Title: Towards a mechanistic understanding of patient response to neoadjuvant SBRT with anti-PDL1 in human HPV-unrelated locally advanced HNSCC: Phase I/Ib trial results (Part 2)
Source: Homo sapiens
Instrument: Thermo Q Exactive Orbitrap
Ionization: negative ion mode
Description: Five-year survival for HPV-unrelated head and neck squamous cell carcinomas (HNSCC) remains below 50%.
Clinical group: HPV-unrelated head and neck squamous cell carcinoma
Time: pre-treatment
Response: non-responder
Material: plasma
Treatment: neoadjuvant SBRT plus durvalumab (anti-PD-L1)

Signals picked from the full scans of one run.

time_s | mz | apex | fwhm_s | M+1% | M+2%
50 | 180.951 | 5.6e4 | 5 | - | -
50 | 94.924 | 5.2e4 | 10 | - | -
50 | 246.898 | 5.2e4 | 4 | - | -
50 | 182.922 | 4.9e4 | 6 | - | -
50 | 138.940 | 4.7e4 | 7 | - | -
50 | 222.936 | 4.4e4 | 6 | - | -
50 | 154.927 | 3.6e4 | 12 | - | -
50 | 158.943 | 3.4e4 | 10 | - | -
50 | 115.000 | 3.1e4 | 5 | - | -
50 | 200.954 | 2.9e4 | 8 | - | -
50 | 224.915 | 2.8e4 | 6 | - | -
50 | 198.897 | 2.7e4 | 5 | - | -
50 | 198.892 | 2.7e4 | 5 | - | -
50 | 76.957 | 2.6e4 | 12 | - | -
50 | 238.910 | 2.3e4 | 6 | - | -
50 | 134.924 | 2.2e4 | 5 | - | -
50 | 138.998 | 2.2e4 | 5 | - | -
50 | 248.895 | 1.9e4 | 4 | - | -
50 | 156.907 | 1.9e4 | 8 | - | -
50 | 288.896 | 1.8e4 | 4 | - | -
50 | 202.952 | 1.8e4 | 4 | - | -
50 | 212.873 | 1.7e4 | 6 | - | -
50 | 194.905 | 1.7e4 | 51 | - | -
50 | 200.889 | 1.7e4 | 4 | - | -
50 | 140.932 | 1.7e4 | 7 | - | -
50 | 216.928 | 1.7e4 | 9 | - | -
50 | 240.947 | 1.6e4 | 4 | - | -
50 | 304.861 | 1.6e4 | 3 | - | -
50 | 224.933 | 1.6e4 | 4 | - | -
50 | 118.941 | 1.5e4 | 9 | - | -
50 | 143.914 | 1.4e4 | 8 | - | -
50 | 130.974 | 1.3e4 | 4 | - | -
50 | 96.987 | 1.3e4 | 8 | - | -
50 | 216.902 | 1.2e4 | 6 | - | -
50 | 174.917 | 1.2e4 | 8 | - | -
50 | 280.882 | 1.2e4 | 3 | - | -
50 | 156.954 | 1.2e4 | 11 | - | -
50 | 184.949 | 1.0e4 | 9 | - | -
50 | 264.907 | 1.0e4 | 3 | - | -
50 | 160.060 | 1.0e4 | 9 | - | -
50 | 236.861 | 9.7e3 | 6 | - | -
50 | 176.909 | 9.1e3 | 9 | - | -
51 | 184.967 | 2.4e4 | 7 | - | -
51 | 368.985 | 1.5e4 | 11 | - | -
51 | 130.050 | 8.1e3 | 2 | - | -
52 | 181.050 | 1.3e4 | 2 | - | -
52 | 202.048 | 1.8e5 | 2 | - | -
52 | 248.054 | 1.1e5 | 3 | - | -
52 | 135.030 | 7.4e4 | 2 | - | -
52 | 238.025 | 4.5e4 | 2 | - | -
52 | 218.022 | 4.3e4 | 2 | - | -
52 | 262.069 | 3.9e4 | 3 | - | -
52 | 243.062 | 3.5e4 | 2 | - | -
52 | 242.041 | 3.4e4 | 3 | - | -
52 | 270.036 | 2.8e4 | 3 | - | -
52 | 264.028 | 2.7e4 | 2 | - | -
52 | 300.025 | 2.4e4 | 2 | - | -
52 | 308.013 | 2.4e4 | 2 | - | -
52 | 284.051 | 2.3e4 | 2 | - | -
52 | 258.015 | 1.9e4 | 3 | - | -
52 | 144.011 | 1.8e4 | 2 | - | -
52 | 323.986 | 1.8e4 | 2 | - | -
52 | 163.039 | 1.6e4 | 2 | - | -
52 | 260.007 | 1.3e4 | 2 | - | -
52 | 156.924 | 1.1e4 | 11 | - | -
53 | 212.090 | 1.1e5 | 2 | - | -
53 | 238.067 | 6.9e4 | 2 | - | -
53 | 188.045 | 4.6e4 | 3 | - | -
53 | 283.164 | 2.5e4 | 2 | - | -
53 | 276.044 | 2.5e4 | 3 | - | -
53 | 383.987 | 2.3e4 | 10 | - | -
53 | 158.892 | 2.1e4 | 49 | - | -
53 | 228.064 | 2.1e4 | 2 | - | -
53 | 252.083 | 2.0e4 | 3 | - | -
53 | 184.095 | 2.0e4 | 2 | - | -
53 | 250.046 | 1.9e4 | 3 | - | -
53 | 345.000 | 1.7e4 | 20 | - | -
53 | 266.062 | 1.7e4 | 3 | - | -
53 | 292.018 | 1.6e4 | 2 | - | -
53 | 190.042 | 1.6e4 | 2 | - | -
53 | 151.025 | 1.5e4 | 3 | - | -
53 | 304.039 | 1.5e4 | 4 | - | -
53 | 254.041 | 1.4e4 | 2 | - | -
53 | 158.081 | 1.3e4 | 3 | - | -
53 | 146.081 | 1.3e4 | 2 | - | -
53 | 320.013 | 1.2e4 | 2 | - | -
53 | 207.946 | 8.3e3 | 15 | - | -
53 | 253.809 | 1.1e5 | 55 | - | -
53 | 214.048 | 7.6e4 | 3 | - | -
53 | 214.069 | 4.8e4 | 3 | - | -
53 | 230.043 | 2.2e4 | 2 | - | -
53 | 159.014 | 1.9e4 | 19 | - | -
53 | 136.961 | 1.7e4 | 11 | - | -
53 | 72.968 | 1.7e4 | 8 | - | -
53 | 341.999 | 1.7e4 | 10 | - | -
53 | 186.053 | 1.6e4 | 3 | - | -
53 | 213.001 | 1.4e4 | 11 | - | -
53 | 178.902 | 1.3e4 | 10 | - | -
53 | 192.022 | 1.3e4 | 18 | - | -
53 | 98.954 | 1.2e4 | 47 | - | -
